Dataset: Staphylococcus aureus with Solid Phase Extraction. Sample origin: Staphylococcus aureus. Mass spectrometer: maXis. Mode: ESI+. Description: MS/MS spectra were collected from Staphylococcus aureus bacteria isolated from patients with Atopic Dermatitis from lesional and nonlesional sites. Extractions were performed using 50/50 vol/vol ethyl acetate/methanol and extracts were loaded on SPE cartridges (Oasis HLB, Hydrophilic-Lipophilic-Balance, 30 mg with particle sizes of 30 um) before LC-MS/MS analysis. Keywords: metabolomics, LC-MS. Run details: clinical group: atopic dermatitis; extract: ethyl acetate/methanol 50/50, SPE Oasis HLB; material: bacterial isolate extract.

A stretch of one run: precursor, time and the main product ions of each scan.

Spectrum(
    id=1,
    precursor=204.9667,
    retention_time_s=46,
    peaks=[
    (144.0823, 7),
    (146.0609, 12),
    (164.9684, 4),
    (170.0558, 4),
    (182.9789, 4),
    (188.0691, 100),
    (189.0684, 4),
    (193.9660, 5)
]
)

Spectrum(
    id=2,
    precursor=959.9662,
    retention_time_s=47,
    peaks=[
    (249.9257, 8),
    (268.0754, 9),
    (334.9835, 8),
    (432.9597, 10),
    (602.9704, 9),
    (943.9948, 8),
    (957.8603, 10),
    (957.9670, 23),
    (958.0189, 11),
    (959.9717, 100)
]
)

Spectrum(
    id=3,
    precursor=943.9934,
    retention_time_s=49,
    peaks=[
    (283.0320, 9),
    (454.9293, 5),
    (584.0646, 4),
    (654.7750, 7),
    (656.9592, 7),
    (740.9493, 4),
    (872.6258, 3),
    (943.9866, 100)
]
)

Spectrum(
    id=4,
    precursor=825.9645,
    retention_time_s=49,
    peaks=[
    (229.9262, 9),
    (245.8974, 11),
    (263.9026, 14),
    (265.9051, 8),
    (320.9068, 8),
    (357.9076, 10),
    (471.9273, 12),
    (582.9152, 8),
    (693.9462, 11),
    (825.9641, 100)
]
)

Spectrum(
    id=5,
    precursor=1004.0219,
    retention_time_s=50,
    peaks=[
    (230.9700, 9),
    (321.9380, 9),
    (566.9811, 11),
    (700.9324, 8),
    (789.9913, 11),
    (943.8746, 8),
    (943.9894, 100),
    (944.9377, 9),
    (944.9896, 24),
    (946.0586, 9)
]
)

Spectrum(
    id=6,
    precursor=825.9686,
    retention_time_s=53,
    peaks=[
    (245.8922, 14),
    (248.8962, 9),
    (265.9024, 6),
    (335.8997, 9),
    (358.8888, 6),
    (469.9253, 9),
    (581.9286, 8),
    (622.0264, 7),
    (690.0421, 6),
    (825.9707, 100)
]
)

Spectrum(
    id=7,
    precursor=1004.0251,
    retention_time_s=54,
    peaks=[
    (480.4880, 9),
    (684.0659, 4),
    (858.0197, 4),
    (881.9446, 5),
    (903.0384, 5),
    (942.3974, 4),
    (943.9918, 100),
    (944.9069, 5),
    (945.0087, 22),
    (965.9703, 4)
]
)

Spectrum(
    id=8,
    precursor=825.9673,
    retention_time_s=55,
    peaks=[
    (205.0961, 9),
    (234.9591, 8),
    (337.8940, 7),
    (339.9162, 6),
    (424.8686, 6),
    (469.9270, 6),
    (471.9155, 6),
    (581.9387, 12),
    (693.9367, 14),
    (825.9676, 100)
]
)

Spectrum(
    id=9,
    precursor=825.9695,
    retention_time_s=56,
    peaks=[
    (183.9139, 5),
    (233.9077, 5),
    (245.8916, 22),
    (247.8926, 6),
    (263.9019, 6),
    (469.9217, 7),
    (581.9459, 8),
    (583.9188, 6),
    (693.9486, 6),
    (825.9612, 100)
]
)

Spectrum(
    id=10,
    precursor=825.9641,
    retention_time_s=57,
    peaks=[
    (189.9414, 7),
    (229.9267, 7),
    (261.9142, 8),
    (263.9032, 10),
    (266.8797, 8),
    (337.8992, 9),
    (359.9012, 7),
    (581.9304, 9),
    (693.9409, 11),
    (825.9667, 100)
]
)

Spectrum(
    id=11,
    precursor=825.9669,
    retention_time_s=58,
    peaks=[
    (256.9272, 4),
    (263.9145, 8),
    (270.9396, 6),
    (337.8920, 4),
    (375.9445, 4),
    (469.9134, 5),
    (581.9213, 4),
    (622.0295, 5),
    (749.2836, 4),
    (825.9667, 100)
]
)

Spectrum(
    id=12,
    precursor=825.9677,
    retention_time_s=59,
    peaks=[
    (252.9128, 4),
    (259.9521, 4),
    (268.8787, 3),
    (337.9052, 6),
    (340.9233, 4),
    (355.9162, 6),
    (449.9152, 6),
    (469.9216, 4),
    (693.9500, 10),
    (825.9641, 100)
]
)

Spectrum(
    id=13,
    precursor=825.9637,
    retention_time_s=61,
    peaks=[
    (175.9888, 9),
    (263.9012, 14),
    (266.8791, 11),
    (289.9104, 10),
    (339.8954, 10),
    (355.9114, 12),
    (581.9291, 17),
    (622.0322, 18),
    (693.9277, 11),
    (825.9625, 100)
]
)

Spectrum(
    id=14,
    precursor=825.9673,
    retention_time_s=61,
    peaks=[
    (185.9513, 4),
    (245.8891, 8),
    (284.9743, 5),
    (319.9103, 5),
    (337.8940, 8),
    (357.9122, 5),
    (378.8974, 4),
    (469.9221, 5),
    (693.9440, 8),
    (825.9670, 100)
]
)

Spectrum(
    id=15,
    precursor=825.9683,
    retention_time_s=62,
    peaks=[
    (243.8997, 7),
    (245.9016, 8),
    (321.9351, 7),
    (325.8971, 6),
    (337.9047, 7),
    (358.8954, 11),
    (427.9218, 8),
    (581.9399, 6),
    (693.9528, 9),
    (825.9579, 100)
]
)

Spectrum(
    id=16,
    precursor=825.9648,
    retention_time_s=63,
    peaks=[
    (245.8973, 9),
    (266.8841, 7),
    (339.8940, 9),
    (355.9105, 8),
    (383.9435, 8),
    (467.9129, 10),
    (581.9266, 11),
    (582.9287, 9),
    (693.9482, 15),
    (825.9702, 100)
]
)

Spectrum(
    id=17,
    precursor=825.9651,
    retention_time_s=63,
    peaks=[
    (238.9436, 8),
    (245.8954, 8),
    (247.8956, 10),
    (263.8972, 8),
    (266.8925, 9),
    (274.9602, 9),
    (469.9070, 8),
    (535.2997, 7),
    (693.9575, 7),
    (825.9647, 100)
]
)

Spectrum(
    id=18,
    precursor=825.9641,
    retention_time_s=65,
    peaks=[
    (228.8809, 5),
    (245.8962, 19),
    (263.9075, 8),
    (330.9691, 5),
    (447.9265, 5),
    (469.9146, 7),
    (581.9343, 5),
    (693.9464, 13),
    (711.9627, 5),
    (825.9688, 100)
]
)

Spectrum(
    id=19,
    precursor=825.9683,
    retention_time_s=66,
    peaks=[
    (245.9010, 11),
    (263.8997, 7),
    (366.9415, 6),
    (431.9302, 5),
    (449.9154, 8),
    (467.9214, 7),
    (581.9396, 7),
    (622.0291, 6),
    (693.9250, 6),
    (825.9744, 100)
]
)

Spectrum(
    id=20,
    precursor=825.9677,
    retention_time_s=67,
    peaks=[
    (166.0305, 4),
    (228.9160, 5),
    (245.8902, 8),
    (263.9051, 7),
    (339.8953, 5),
    (350.9659, 5),
    (376.9156, 5),
    (469.9095, 5),
    (581.9327, 18),
    (825.9664, 100)
]
)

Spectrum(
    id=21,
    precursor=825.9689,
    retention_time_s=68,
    peaks=[
    (245.8871, 21),
    (335.9077, 6),
    (337.8997, 7),
    (469.9142, 6),
    (562.8786, 7),
    (581.9321, 9),
    (693.9446, 12),
    (693.9877, 8),
    (695.9334, 7),
    (825.9653, 100)
]
)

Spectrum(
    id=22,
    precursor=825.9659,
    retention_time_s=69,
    peaks=[
    (254.9482, 6),
    (320.9154, 8),
    (339.8944, 6),
    (357.9033, 8),
    (467.9228, 7),
    (468.8997, 6),
    (469.9171, 8),
    (581.9384, 8),
    (693.9599, 14),
    (825.9622, 100)
]
)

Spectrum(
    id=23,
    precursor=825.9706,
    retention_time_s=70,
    peaks=[
    (227.0012, 5),
    (245.8937, 11),
    (263.9026, 9),
    (337.8956, 5),
    (470.9200, 5),
    (563.0761, 5),
    (581.9550, 5),
    (675.8087, 5),
    (822.8871, 5),
    (825.9684, 100)
]
)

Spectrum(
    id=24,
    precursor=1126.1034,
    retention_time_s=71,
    peaks=[
    (159.0969, 12),
    (188.0670, 36),
    (205.0973, 100),
    (206.0993, 13),
    (207.0849, 11),
    (321.9283, 12),
    (788.7913, 9),
    (790.0486, 12),
    (922.0075, 66),
    (1013.5200, 13)
]
)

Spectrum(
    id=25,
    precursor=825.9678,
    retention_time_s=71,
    peaks=[
    (245.9031, 4),
    (263.9076, 4),
    (264.8808, 5),
    (269.9488, 5),
    (337.8938, 5),
    (360.8763, 6),
    (581.9390, 6),
    (693.9554, 6),
    (711.9533, 5),
    (825.9692, 100)
]
)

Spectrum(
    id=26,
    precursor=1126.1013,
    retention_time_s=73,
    peaks=[
    (188.0436, 11),
    (188.0688, 59),
    (189.0719, 14),
    (205.0464, 9),
    (205.1003, 100),
    (206.1008, 22),
    (286.8505, 8),
    (873.6273, 9),
    (922.0107, 25),
    (923.0218, 18)
]
)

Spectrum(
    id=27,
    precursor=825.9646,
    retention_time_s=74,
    peaks=[
    (182.9266, 4),
    (247.8946, 4),
    (263.9015, 6),
    (268.9157, 7),
    (389.9101, 5),
    (469.9110, 5),
    (581.9348, 6),
    (622.0189, 8),
    (693.9645, 7),
    (825.9731, 100)
]
)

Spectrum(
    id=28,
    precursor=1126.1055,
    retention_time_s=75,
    peaks=[
    (188.0694, 30),
    (189.0765, 12),
    (205.0961, 100),
    (206.1049, 23),
    (284.1066, 5),
    (503.8774, 3),
    (643.9990, 5),
    (921.9949, 36),
    (923.0123, 10),
    (924.0470, 3)
]
)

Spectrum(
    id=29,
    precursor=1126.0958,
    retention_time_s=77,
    peaks=[
    (188.0714, 38),
    (189.0771, 5),
    (205.0965, 100),
    (206.0998, 6),
    (328.9683, 3),
    (341.9243, 4),
    (356.8874, 3),
    (916.8904, 3),
    (921.9973, 24),
    (923.0317, 6)
]
)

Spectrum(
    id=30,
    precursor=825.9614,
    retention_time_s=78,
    peaks=[
    (274.9326, 8),
    (325.0209, 7),
    (335.9096, 9),
    (337.8999, 8),
    (447.9306, 7),
    (449.9249, 10),
    (581.9322, 9),
    (582.9133, 8),
    (623.9560, 7),
    (825.9647, 100)
]
)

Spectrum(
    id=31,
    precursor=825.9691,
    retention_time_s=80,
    peaks=[
    (228.9057, 7),
    (245.8958, 9),
    (255.0004, 7),
    (264.8841, 8),
    (304.8694, 6),
    (357.9000, 6),
    (622.0319, 14),
    (693.9381, 10),
    (711.9183, 7),
    (825.9644, 100)
]
)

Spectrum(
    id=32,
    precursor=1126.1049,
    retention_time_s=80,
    peaks=[
    (188.0686, 81),
    (189.0721, 7),
    (190.0747, 9),
    (205.0971, 100),
    (206.0808, 14),
    (207.1000, 8),
    (476.2907, 8),
    (602.4538, 6),
    (922.0093, 30),
    (923.0335, 14)
]
)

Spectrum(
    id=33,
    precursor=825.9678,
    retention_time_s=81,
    peaks=[
    (227.0803, 6),
    (247.9382, 7),
    (337.9020, 12),
    (469.9085, 5),
    (581.9388, 14),
    (612.7397, 6),
    (622.0353, 6),
    (693.8599, 5),
    (693.9356, 13),
    (825.9704, 100)
]
)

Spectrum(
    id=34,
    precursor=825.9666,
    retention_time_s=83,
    peaks=[
    (205.1041, 6),
    (245.8986, 11),
    (447.9350, 7),
    (470.9096, 7),
    (559.9450, 7),
    (580.9316, 7),
    (583.9469, 9),
    (622.0173, 9),
    (693.9387, 13),
    (825.9669, 100)
]
)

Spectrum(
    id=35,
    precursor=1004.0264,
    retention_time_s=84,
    peaks=[
    (411.9352, 7),
    (607.9720, 6),
    (694.8417, 8),
    (789.9973, 7),
    (845.8973, 5),
    (943.8365, 10),
    (943.9193, 7),
    (943.9868, 100),
    (944.8376, 5),
    (945.0084, 29)
]
)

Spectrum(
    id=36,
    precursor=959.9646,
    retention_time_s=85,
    peaks=[
    (180.0596, 20),
    (249.0639, 15),
    (250.1265, 18),
    (283.0982, 16),
    (545.9777, 17),
    (621.9956, 15),
    (713.9410, 16),
    (941.0097, 20),
    (957.9924, 58),
    (959.9763, 100)
]
)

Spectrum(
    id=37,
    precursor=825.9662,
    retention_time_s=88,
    peaks=[
    (245.8893, 14),
    (265.9025, 8),
    (339.9001, 7),
    (469.9230, 11),
    (561.9330, 9),
    (581.9365, 9),
    (622.0247, 9),
    (693.9531, 8),
    (695.9510, 7),
    (825.9630, 100)
]
)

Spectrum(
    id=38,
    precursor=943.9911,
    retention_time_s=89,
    peaks=[
    (208.9710, 6),
    (229.9244, 5),
    (439.9960, 4),
    (450.9196, 5),
    (501.9984, 3),
    (545.9692, 7),
    (549.0369, 4),
    (789.9467, 3),
    (789.9928, 4),
    (943.9996, 100)
]
)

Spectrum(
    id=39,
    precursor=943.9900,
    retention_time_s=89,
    peaks=[
    (229.9207, 4),
    (362.6934, 5),
    (424.9816, 5),
    (467.1570, 5),
    (486.6773, 4),
    (677.9252, 4),
    (686.0281, 4),
    (789.9731, 4),
    (922.9732, 5),
    (943.9944, 100)
]
)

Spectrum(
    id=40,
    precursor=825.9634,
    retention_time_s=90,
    peaks=[
    (227.9351, 5),
    (245.8968, 7),
    (263.9082, 5),
    (266.8857, 6),
    (337.8560, 5),
    (357.8988, 7),
    (469.9222, 6),
    (579.9270, 4),
    (693.9369, 7),
    (825.9692, 100)
]
)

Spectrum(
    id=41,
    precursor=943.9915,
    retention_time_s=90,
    peaks=[
    (264.1290, 2),
    (325.1877, 3),
    (424.7808, 4),
    (424.9882, 4),
    (545.9388, 3),
    (565.9984, 3),
    (657.9702, 3),
    (677.9839, 5),
    (789.9894, 4),
    (943.9860, 100)
]
)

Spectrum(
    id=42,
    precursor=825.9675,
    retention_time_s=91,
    peaks=[
    (238.9536, 6),
    (249.9326, 6),
    (250.9140, 6),
    (263.9084, 6),
    (335.9048, 6),
    (358.8853, 8),
    (453.9513, 6),
    (581.9288, 7),
    (693.9512, 9),
    (825.9661, 100)
]
)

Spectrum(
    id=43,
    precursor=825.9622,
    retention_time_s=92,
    peaks=[
    (216.1010, 8),
    (243.9005, 6),
    (245.8923, 7),
    (254.9534, 5),
    (263.9111, 6),
    (469.9219, 12),
    (561.9252, 7),
    (583.9312, 6),
    (693.9396, 6),
    (825.9692, 100)
]
)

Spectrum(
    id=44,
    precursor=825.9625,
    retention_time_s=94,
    peaks=[
    (245.8777, 9),
    (263.9033, 12),
    (337.8996, 7),
    (339.8896, 5),
    (411.9320, 6),
    (471.9237, 6),
    (581.9389, 9),
    (693.3813, 6),
    (693.9350, 6),
    (825.9645, 100)
]
)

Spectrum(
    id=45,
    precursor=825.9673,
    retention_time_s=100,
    peaks=[
    (245.8917, 12),
    (247.9308, 6),
    (261.9046, 9),
    (263.9098, 8),
    (275.9060, 5),
    (449.9203, 7),
    (581.9489, 7),
    (693.9646, 12),
    (695.9329, 6),
    (825.9697, 100)
]
)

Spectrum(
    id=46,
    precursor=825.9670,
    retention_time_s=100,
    peaks=[
    (263.9003, 16),
    (266.8857, 5),
    (337.8932, 5),
    (433.9496, 8),
    (469.9178, 15),
    (470.9041, 5),
    (553.9933, 6),
    (693.9331, 6),
    (805.9612, 7),
    (825.9661, 100)
]
)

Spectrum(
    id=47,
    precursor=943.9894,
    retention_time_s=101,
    peaks=[
    (299.9323, 6),
    (480.4742, 9),
    (565.9655, 4),
    (597.3427, 8),
    (657.9959, 4),
    (677.9796, 11),
    (789.9895, 6),
    (791.0202, 6),
    (867.9315, 6),
    (943.9993, 100)
]
)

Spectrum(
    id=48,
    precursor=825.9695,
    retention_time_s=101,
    peaks=[
    (245.8988, 9),
    (263.9118, 13),
    (266.8882, 6),
    (337.9042, 6),
    (356.8965, 7),
    (358.8985, 11),
    (469.9037, 6),
    (581.9337, 17),
    (693.9412, 13),
    (825.9647, 100)
]
)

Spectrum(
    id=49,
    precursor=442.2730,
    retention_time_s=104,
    peaks=[
    (86.0933, 14),
    (169.1344, 17),
    (197.1282, 11),
    (227.1055, 11),
    (230.1105, 100),
    (245.1144, 11),
    (326.1874, 22),
    (363.0211, 14),
    (366.8627, 11),
    (442.2677, 20)
]
)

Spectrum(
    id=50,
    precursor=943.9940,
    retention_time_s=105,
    peaks=[
    (107.9636, 8),
    (333.1049, 6),
    (397.8936, 4),
    (434.7942, 5),
    (582.4701, 9),
    (657.1685, 4),
    (675.9603, 4),
    (810.5295, 5),
    (941.4856, 6),
    (943.9987, 100)
]
)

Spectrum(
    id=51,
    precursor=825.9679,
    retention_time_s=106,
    peaks=[
    (229.9199, 6),
    (245.8871, 11),
    (335.8986, 8),
    (337.9019, 7),
    (579.9141, 8),
    (694.0042, 5),
    (695.9309, 6),
    (696.9482, 5),
    (789.9736, 6),
    (825.9637, 100)
]
)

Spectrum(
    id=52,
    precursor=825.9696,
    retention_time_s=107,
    peaks=[
    (245.8799, 13),
    (247.8847, 6),
    (262.9402, 8),
    (266.8756, 7),
    (321.9240, 8),
    (581.9271, 10),
    (601.9436, 8),
    (693.9506, 7),
    (824.0423, 7),
    (825.9695, 100)
]
)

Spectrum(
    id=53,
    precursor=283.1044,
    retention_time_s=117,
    peaks=[
    (95.0822, 11),
    (153.1329, 15),
    (181.1585, 9),
    (247.2395, 8),
    (265.1199, 7),
    (283.1080, 100)
]
)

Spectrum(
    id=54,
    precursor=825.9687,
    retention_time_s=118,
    peaks=[
    (243.9418, 7),
    (245.8898, 10),
    (247.9323, 9),
    (311.0858, 7),
    (440.9146, 7),
    (520.0063, 7),
    (581.9345, 11),
    (693.9388, 8),
    (823.0367, 9),
    (825.9635, 100)
]
)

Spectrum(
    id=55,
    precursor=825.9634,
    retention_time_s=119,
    peaks=[
    (245.8912, 16),
    (263.9030, 6),
    (266.8757, 6),
    (328.9361, 6),
    (355.9129, 6),
    (467.9295, 6),
    (581.9340, 6),
    (583.9313, 7),
    (693.9431, 12),
    (825.9603, 100)
]
)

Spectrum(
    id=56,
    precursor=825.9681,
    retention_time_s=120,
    peaks=[
    (237.9538, 10),
    (245.8991, 10),
    (251.9437, 8),
    (263.9007, 11),
    (264.8951, 10),
    (268.8724, 10),
    (339.8961, 9),
    (581.9229, 25),
    (693.9409, 14),
    (825.9603, 100)
]
)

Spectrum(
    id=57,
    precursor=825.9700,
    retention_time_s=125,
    peaks=[
    (185.9522, 6),
    (262.8944, 8),
    (266.8863, 6),
    (337.8991, 11),
    (339.9507, 6),
    (357.8972, 7),
    (433.9496, 6),
    (469.9170, 16),
    (693.9593, 10),
    (825.9675, 100)
]
)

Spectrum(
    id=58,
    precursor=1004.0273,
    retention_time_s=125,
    peaks=[
    (204.0940, 9),
    (283.1057, 8),
    (284.1018, 12),
    (509.8833, 12),
    (850.9673, 14),
    (921.9657, 8),
    (943.9957, 100),
    (944.0755, 10),
    (944.9962, 45),
    (946.0331, 8)
]
)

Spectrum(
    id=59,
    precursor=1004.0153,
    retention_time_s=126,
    peaks=[
    (251.0872, 5),
    (318.1127, 8),
    (383.9966, 6),
    (446.1484, 9),
    (840.0393, 5),
    (901.9889, 8),
    (922.0019, 4),
    (943.9037, 5),
    (943.9933, 100),
    (944.9797, 23)
]
)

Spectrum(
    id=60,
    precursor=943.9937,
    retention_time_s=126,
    peaks=[
    (208.1210, 4),
    (309.0945, 5),
    (317.0970, 5),
    (389.9978, 10),
    (418.4762, 7),
    (480.4792, 5),
    (480.9525, 6),
    (644.0144, 6),
    (718.8299, 4),
    (943.9893, 100)
]
)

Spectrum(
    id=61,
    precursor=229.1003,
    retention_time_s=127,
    peaks=[
    (181.0949, 100)
]
)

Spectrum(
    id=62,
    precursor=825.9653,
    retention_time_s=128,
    peaks=[
    (238.9575, 8),
    (245.8912, 6),
    (263.9015, 9),
    (318.0732, 6),
    (343.2170, 6),
    (469.9195, 8),
    (581.9265, 11),
    (693.8420, 6),
    (693.9750, 8),
    (825.9696, 100)
]
)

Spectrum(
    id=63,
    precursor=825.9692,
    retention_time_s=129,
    peaks=[
    (245.8932, 13),
    (337.8936, 8),
    (355.9072, 6),
    (362.8777, 7),
    (581.9218, 10),
    (583.9376, 6),
    (693.9540, 8),
    (694.9758, 6),
    (695.9174, 7),
    (825.9657, 100)
]
)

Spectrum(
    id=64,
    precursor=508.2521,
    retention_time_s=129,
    peaks=[
    (110.0729, 63),
    (156.0573, 17),
    (227.1154, 19),
    (253.1185, 18),
    (351.0293, 17),
    (391.2089, 21),
    (403.1500, 19),
    (419.2048, 18),
    (437.2046, 17),
    (508.2448, 100)
]
)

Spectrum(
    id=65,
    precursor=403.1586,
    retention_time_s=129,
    peaks=[
    (98.9844, 52),
    (164.0821, 58),
    (203.1199, 100),
    (244.1306, 85),
    (247.1528, 68),
    (257.1303, 84),
    (264.1711, 81),
    (299.2009, 53),
    (372.2153, 85),
    (401.2810, 66)
]
)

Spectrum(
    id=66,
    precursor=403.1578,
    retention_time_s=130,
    peaks=[
    (147.0764, 10),
    (184.1310, 11),
    (211.0328, 10),
    (244.1246, 15),
    (247.1527, 12),
    (261.1288, 11),
    (268.1083, 19),
    (337.2255, 9),
    (383.2922, 19),
    (403.1582, 100)
]
)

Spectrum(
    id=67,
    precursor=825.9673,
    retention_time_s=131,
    peaks=[
    (228.9081, 7),
    (268.8952, 6),
    (335.9116, 6),
    (355.9159, 7),
    (374.9046, 7),
    (436.9469, 6),
    (581.8182, 7),
    (693.9348, 6),
    (695.9263, 7),
    (825.9672, 100)
]
)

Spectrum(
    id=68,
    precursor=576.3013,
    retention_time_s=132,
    peaks=[
    (110.0829, 15),
    (217.1193, 76),
    (218.1272, 14),
    (235.1207, 59),
    (266.1236, 21),
    (314.1677, 100),
    (315.1710, 43),
    (363.1757, 25),
    (378.1107, 14),
    (576.3056, 16)
]
)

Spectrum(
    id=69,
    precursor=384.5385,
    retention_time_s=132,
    peaks=[
    (110.0710, 32),
    (193.0972, 42),
    (200.1068, 36),
    (207.1251, 44),
    (217.1146, 67),
    (235.1168, 70),
    (249.1004, 51),
    (252.1430, 37),
    (266.1223, 100),
    (314.1761, 56)
]
)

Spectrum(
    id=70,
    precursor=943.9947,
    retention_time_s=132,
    peaks=[
    (256.8795, 13),
    (372.0104, 7),
    (383.0847, 5),
    (445.2466, 5),
    (451.9452, 6),
    (546.8215, 6),
    (657.9720, 6),
    (827.9595, 10),
    (940.9746, 7),
    (943.9918, 100)
]
)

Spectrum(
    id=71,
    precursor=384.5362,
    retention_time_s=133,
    peaks=[
    (183.1479, 72),
    (217.1143, 100),
    (221.0999, 39),
    (229.1499, 37),
    (235.1170, 44),
    (249.1019, 36),
    (266.1229, 69),
    (296.1620, 48),
    (314.1716, 66),
    (345.1690, 46)
]
)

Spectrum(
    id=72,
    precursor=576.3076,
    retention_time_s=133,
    peaks=[
    (166.0638, 25),
    (217.1157, 21),
    (225.0928, 16),
    (235.1156, 23),
    (249.0994, 32),
    (266.1285, 52),
    (314.1685, 100),
    (346.1835, 18),
    (362.7504, 19),
    (576.3122, 24)
]
)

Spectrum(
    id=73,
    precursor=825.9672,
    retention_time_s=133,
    peaks=[
    (231.0662, 5),
    (243.8992, 5),
    (245.8971, 9),
    (270.9342, 5),
    (317.8933, 6),
    (337.9054, 7),
    (362.9121, 5),
    (581.9336, 14),
    (583.9321, 10),
    (825.9679, 100)
]
)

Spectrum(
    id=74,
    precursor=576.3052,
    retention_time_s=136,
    peaks=[
    (101.0702, 35),
    (155.0941, 27),
    (235.1188, 55),
    (266.1245, 73),
    (314.1731, 100),
    (315.1714, 30),
    (363.1815, 32),
    (474.2251, 28),
    (501.2320, 21),
    (573.3207, 23)
]
)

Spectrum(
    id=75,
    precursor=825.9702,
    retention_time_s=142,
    peaks=[
    (175.0798, 10),
    (245.8885, 14),
    (317.9375, 13),
    (358.8870, 10),
    (380.7628, 11),
    (581.9232, 24),
    (583.9224, 11),
    (693.9485, 10),
    (822.0251, 10),
    (825.9638, 100)
]
)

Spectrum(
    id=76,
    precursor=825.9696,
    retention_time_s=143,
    peaks=[
    (227.9174, 9),
    (245.8930, 14),
    (270.9786, 9),
    (358.8914, 11),
    (447.9209, 9),
    (469.9126, 13),
    (581.9352, 10),
    (693.9346, 11),
    (693.9656, 8),
    (825.9628, 100)
]
)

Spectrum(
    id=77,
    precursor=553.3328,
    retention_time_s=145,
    peaks=[
    (129.1005, 26),
    (169.1393, 27),
    (183.1489, 32),
    (211.1432, 23),
    (244.1287, 100),
    (245.1154, 44),
    (247.1041, 24),
    (442.2588, 31),
    (538.5047, 25),
    (553.3408, 94)
]
)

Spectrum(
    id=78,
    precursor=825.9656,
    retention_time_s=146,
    peaks=[
    (229.9144, 10),
    (245.8912, 7),
    (321.9276, 6),
    (350.9858, 8),
    (357.8882, 7),
    (452.9274, 7),
    (469.8528, 8),
    (581.9393, 8),
    (582.8931, 7),
    (825.9702, 100)
]
)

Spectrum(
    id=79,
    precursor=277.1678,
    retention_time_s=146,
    peaks=[
    (136.0714, 100),
    (143.0751, 78),
    (183.1469, 70),
    (211.1387, 25),
    (213.1159, 39),
    (226.1175, 32),
    (227.0976, 54),
    (230.1322, 48),
    (235.0523, 34),
    (244.1259, 54)
]
)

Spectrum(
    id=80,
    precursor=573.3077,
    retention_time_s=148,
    peaks=[
    (97.9873, 15),
    (215.1399, 22),
    (235.1227, 26),
    (349.2008, 18),
    (360.1920, 35),
    (364.1732, 20),
    (393.1616, 20),
    (447.2556, 18),
    (470.2088, 18),
    (573.3130, 100)
]
)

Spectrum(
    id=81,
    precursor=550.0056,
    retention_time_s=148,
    peaks=[
    (115.9591, 12),
    (133.9707, 12),
    (183.1467, 13),
    (211.1258, 9),
    (211.1440, 20),
    (227.1123, 12),
    (244.1271, 100),
    (292.1884, 10),
    (310.2132, 10),
    (343.1964, 12)
]
)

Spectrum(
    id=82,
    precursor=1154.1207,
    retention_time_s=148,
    peaks=[
    (247.0877, 11),
    (291.1951, 12),
    (360.2003, 7),
    (535.2236, 9),
    (546.9662, 10),
    (944.0014, 100),
    (944.9670, 19),
    (945.0303, 21),
    (946.0017, 12),
    (1143.4829, 10)
]
)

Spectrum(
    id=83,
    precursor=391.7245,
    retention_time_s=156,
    peaks=[
    (129.0654, 20),
    (147.0782, 33),
    (149.0009, 24),
    (149.0310, 19),
    (195.1104, 20),
    (200.1407, 100),
    (213.0923, 27),
    (226.1503, 24),
    (228.1394, 32),
    (329.0842, 29)
]
)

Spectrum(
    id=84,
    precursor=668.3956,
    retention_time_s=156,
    peaks=[
    (86.0915, 19),
    (211.1038, 19),
    (211.1436, 39),
    (248.1202, 20),
    (309.1944, 38),
    (409.2402, 24),
    (459.2515, 25),
    (494.3475, 19),
    (555.3305, 25),
    (668.4048, 100)
]
)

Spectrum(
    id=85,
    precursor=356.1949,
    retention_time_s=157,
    peaks=[
    (143.1166, 16),
    (147.8992, 12),
    (166.9860, 10),
    (180.0093, 10),
    (225.1014, 7),
    (243.0952, 9),
    (244.1256, 11),
    (264.1390, 17),
    (271.1420, 8),
    (356.1950, 100)
]
)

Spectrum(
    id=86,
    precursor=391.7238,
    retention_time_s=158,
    peaks=[
    (130.0526, 18),
    (147.0732, 24),
    (196.1166, 16),
    (197.1263, 15),
    (200.1365, 100),
    (228.1354, 39),
    (248.1278, 26),
    (249.1235, 18),
    (308.1957, 38),
    (329.0857, 16)
]
)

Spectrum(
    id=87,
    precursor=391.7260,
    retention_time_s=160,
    peaks=[
    (101.9833, 14),
    (130.0508, 19),
    (147.0759, 49),
    (183.1521, 17),
    (200.1394, 100),
    (228.1345, 31),
    (229.1357, 15),
    (248.1260, 35),
    (308.1935, 24),
    (365.2122, 14)
]
)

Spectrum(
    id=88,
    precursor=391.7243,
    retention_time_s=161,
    peaks=[
    (130.0499, 21),
    (141.0974, 20),
    (147.0752, 88),
    (167.1217, 18),
    (173.1310, 21),
    (182.1299, 21),
    (200.1380, 100),
    (229.1327, 27),
    (266.1259, 21),
    (325.1859, 18)
]
)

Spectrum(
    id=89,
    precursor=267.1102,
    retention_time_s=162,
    peaks=[
    (249.2610, 100),
    (250.1485, 25)
]
)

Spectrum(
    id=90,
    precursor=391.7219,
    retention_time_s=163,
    peaks=[
    (147.0763, 100),
    (155.1209, 37),
    (186.0906, 29),
    (195.0639, 29),
    (200.1413, 98),
    (211.1208, 35),
    (228.1394, 47),
    (248.1264, 38),
    (308.1963, 53),
    (343.2026, 28)
]
)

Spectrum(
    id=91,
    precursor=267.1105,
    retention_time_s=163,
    peaks=[
    (144.8840, 12),
    (225.0184, 8),
    (225.0563, 11),
    (231.1387, 9),
    (260.1306, 10),
    (265.1787, 6),
    (267.1069, 100)
]
)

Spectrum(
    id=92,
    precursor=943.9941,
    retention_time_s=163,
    peaks=[
    (359.1739, 10),
    (385.9728, 11),
    (451.1049, 16),
    (467.1622, 13),
    (516.9776, 12),
    (749.2833, 11),
    (758.6780, 15),
    (808.1755, 11),
    (941.6827, 12),
    (943.9899, 100)
]
)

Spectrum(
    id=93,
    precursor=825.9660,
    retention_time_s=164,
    peaks=[
    (243.8998, 10),
    (245.8920, 17),
    (299.9407, 10),
    (357.9091, 11),
    (384.0980, 8),
    (561.8984, 9),
    (561.9412, 13),
    (581.9266, 9),
    (581.9547, 10),
    (825.9678, 100)
]
)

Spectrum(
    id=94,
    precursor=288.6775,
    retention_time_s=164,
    peaks=[
    (86.0939, 7),
    (110.0767, 19),
    (116.0705, 100),
    (117.0759, 11),
    (178.1325, 19),
    (217.1502, 12),
    (223.1573, 38),
    (234.1233, 23),
    (251.1520, 28),
    (271.0771, 7)
]
)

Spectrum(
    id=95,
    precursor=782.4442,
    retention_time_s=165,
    peaks=[
    (183.1507, 20),
    (195.1151, 27),
    (200.1386, 19),
    (235.1142, 16),
    (409.2479, 23),
    (458.2591, 29),
    (490.6701, 19),
    (555.3132, 53),
    (556.3232, 20),
    (782.4434, 100)
]
)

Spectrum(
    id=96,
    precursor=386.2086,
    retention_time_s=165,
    peaks=[
    (134.0171, 16),
    (140.0705, 17),
    (191.1837, 17),
    (214.1258, 15),
    (225.1308, 15),
    (243.1513, 17),
    (244.1620, 20),
    (271.1461, 23),
    (384.1119, 16),
    (386.2085, 100)
]
)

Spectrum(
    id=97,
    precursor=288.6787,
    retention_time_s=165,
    peaks=[
    (86.0937, 9),
    (110.0700, 36),
    (116.0693, 100),
    (117.0703, 7),
    (138.0641, 6),
    (178.1373, 15),
    (192.1443, 5),
    (223.1521, 16),
    (247.1202, 6),
    (251.1483, 47)
]
)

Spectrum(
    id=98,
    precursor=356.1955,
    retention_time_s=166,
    peaks=[
    (116.0721, 11),
    (164.1111, 12),
    (199.1439, 8),
    (201.0333, 7),
    (231.1317, 13),
    (246.0928, 12),
    (271.1417, 21),
    (272.1430, 15),
    (354.1758, 8),
    (356.1913, 100)
]
)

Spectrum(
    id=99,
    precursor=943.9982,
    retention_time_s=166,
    peaks=[
    (217.0885, 9),
    (450.8942, 9),
    (525.0667, 9),
    (553.3511, 9),
    (555.3090, 11),
    (570.2788, 11),
    (612.3314, 14),
    (862.1121, 10),
    (941.0068, 10),
    (943.9928, 100)
]
)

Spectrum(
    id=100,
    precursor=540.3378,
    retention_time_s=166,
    peaks=[
    (182.0888, 31),
    (183.1498, 54),
    (211.1549, 36),
    (217.0305, 34),
    (342.9187, 33),
    (427.2615, 74),
    (433.9489, 27),
    (498.0268, 27),
    (510.0174, 31),
    (540.3325, 100)
]
)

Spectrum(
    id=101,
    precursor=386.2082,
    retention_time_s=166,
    peaks=[
    (116.0771, 16),
    (198.1282, 16),
    (203.0993, 20),
    (214.1280, 18),
    (243.1463, 46),
    (271.1429, 15),
    (273.1132, 18),
    (295.1621, 19),
    (348.0017, 22),
    (386.2075, 100)
]
)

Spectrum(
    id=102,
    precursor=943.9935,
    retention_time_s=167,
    peaks=[
    (177.1143, 9),
    (267.1116, 20),
    (285.0837, 9),
    (296.0339, 8),
    (308.1481, 8),
    (310.1183, 10),
    (392.0973, 10),
    (683.2210, 11),
    (860.5576, 8),
    (943.9810, 100)
]
)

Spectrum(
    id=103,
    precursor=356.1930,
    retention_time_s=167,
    peaks=[
    (112.0859, 20),
    (116.0700, 16),
    (117.0719, 14),
    (126.0499, 13),
    (140.0449, 14),
    (163.0826, 12),
    (201.0448, 17),
    (201.1178, 15),
    (215.1447, 14),
    (356.1959, 100)
]
)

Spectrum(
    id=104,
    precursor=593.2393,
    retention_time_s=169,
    peaks=[
    (126.0547, 6),
    (206.1023, 6),
    (226.0818, 5),
    (245.1416, 6),
    (309.0748, 6),
    (315.1420, 12),
    (326.2094, 5),
    (417.1656, 6),
    (435.0583, 5),
    (593.2374, 100)
]
)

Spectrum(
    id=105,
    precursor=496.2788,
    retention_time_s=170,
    peaks=[
    (183.1503, 27),
    (253.1002, 17),
    (266.1194, 34),
    (328.2324, 22),
    (329.0829, 17),
    (351.2027, 100),
    (352.2052, 27),
    (379.1957, 62),
    (450.2910, 17),
    (496.2720, 53)
]
)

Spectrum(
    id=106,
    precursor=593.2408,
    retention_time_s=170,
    peaks=[
    (159.0786, 8),
    (236.8794, 8),
    (273.1306, 13),
    (287.0909, 8),
    (320.1254, 11),
    (321.1269, 9),
    (342.1802, 9),
    (403.1588, 9),
    (417.1838, 10),
    (593.2435, 100)
]
)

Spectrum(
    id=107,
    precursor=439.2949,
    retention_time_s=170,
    peaks=[
    (183.1494, 18),
    (199.1025, 14),
    (211.1454, 25),
    (229.1565, 36),
    (247.0814, 11),
    (301.0870, 12),
    (310.2034, 11),
    (326.2054, 60),
    (348.1483, 14),
    (439.2969, 100)
]
)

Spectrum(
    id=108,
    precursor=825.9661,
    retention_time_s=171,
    peaks=[
    (183.1476, 6),
    (222.9482, 6),
    (245.8969, 7),
    (263.9059, 9),
    (265.8970, 5),
    (315.8877, 5),
    (335.1100, 5),
    (348.9769, 6),
    (822.0424, 8),
    (825.9697, 100)
]
)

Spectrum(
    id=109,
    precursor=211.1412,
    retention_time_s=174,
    peaks=[
    (83.0793, 100),
    (193.0824, 96),
    (197.1334, 31)
]
)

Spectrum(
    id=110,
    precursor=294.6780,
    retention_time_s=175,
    peaks=[
    (116.0669, 75),
    (117.0753, 14),
    (117.9929, 12),
    (120.0823, 18),
    (122.0709, 16),
    (191.9454, 6),
    (235.1533, 17),
    (263.1282, 14),
    (263.1538, 100),
    (283.0683, 20)
]
)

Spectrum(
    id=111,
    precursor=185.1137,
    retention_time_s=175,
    peaks=[
    (114.9625, 16),
    (118.9466, 15),
    (128.9504, 9),
    (131.9803, 14),
    (134.0122, 3),
    (181.1201, 9),
    (181.9564, 8),
    (182.8635, 3),
    (185.1141, 100)
]
)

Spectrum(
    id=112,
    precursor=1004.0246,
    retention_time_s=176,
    peaks=[
    (319.9327, 13),
    (445.0805, 14),
    (480.6684, 12),
    (679.7057, 13),
    (716.3294, 14),
    (719.4602, 14),
    (755.2100, 13),
    (943.9913, 100),
    (944.9883, 12),
    (945.0372, 12)
]
)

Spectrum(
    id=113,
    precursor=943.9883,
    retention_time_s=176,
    peaks=[
    (226.1207, 10),
    (271.1513, 8),
    (280.1084, 9),
    (378.2000, 8),
    (441.9975, 8),
    (552.2682, 9),
    (618.2311, 9),
    (841.3686, 8),
    (841.9615, 8),
    (943.9982, 100)
]
)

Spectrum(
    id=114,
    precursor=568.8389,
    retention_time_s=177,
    peaks=[
    (129.0982, 3),
    (198.1218, 4),
    (213.0845, 5),
    (226.1173, 15),
    (230.1138, 100),
    (231.1155, 10),
    (328.2224, 4),
    (329.1744, 3),
    (339.2025, 8),
    (468.2386, 8)
]
)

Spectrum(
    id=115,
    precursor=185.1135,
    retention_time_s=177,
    peaks=[
    (99.0580, 11),
    (143.9943, 9),
    (159.9665, 10),
    (163.1106, 10),
    (175.9734, 5),
    (185.1157, 100)
]
)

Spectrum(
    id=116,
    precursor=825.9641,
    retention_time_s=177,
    peaks=[
    (207.0979, 10),
    (263.9091, 8),
    (301.1508, 9),
    (318.1638, 8),
    (337.8922, 12),
    (396.2196, 8),
    (469.9052, 10),
    (693.9473, 10),
    (807.8104, 9),
    (825.9715, 100)
]
)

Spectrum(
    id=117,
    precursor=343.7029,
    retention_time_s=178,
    peaks=[
    (120.0796, 5),
    (169.1128, 16),
    (197.0999, 8),
    (214.0101, 5),
    (214.1303, 12),
    (217.1366, 6),
    (229.1533, 100),
    (230.1551, 13),
    (294.1580, 6),
    (311.1826, 5)
]
)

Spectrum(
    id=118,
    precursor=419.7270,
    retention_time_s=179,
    peaks=[
    (155.0792, 6),
    (217.1252, 8),
    (224.1381, 6),
    (230.0548, 6),
    (230.1137, 100),
    (231.1188, 15),
    (245.1303, 13),
    (252.1269, 6),
    (302.1461, 5),
    (365.2178, 7)
]
)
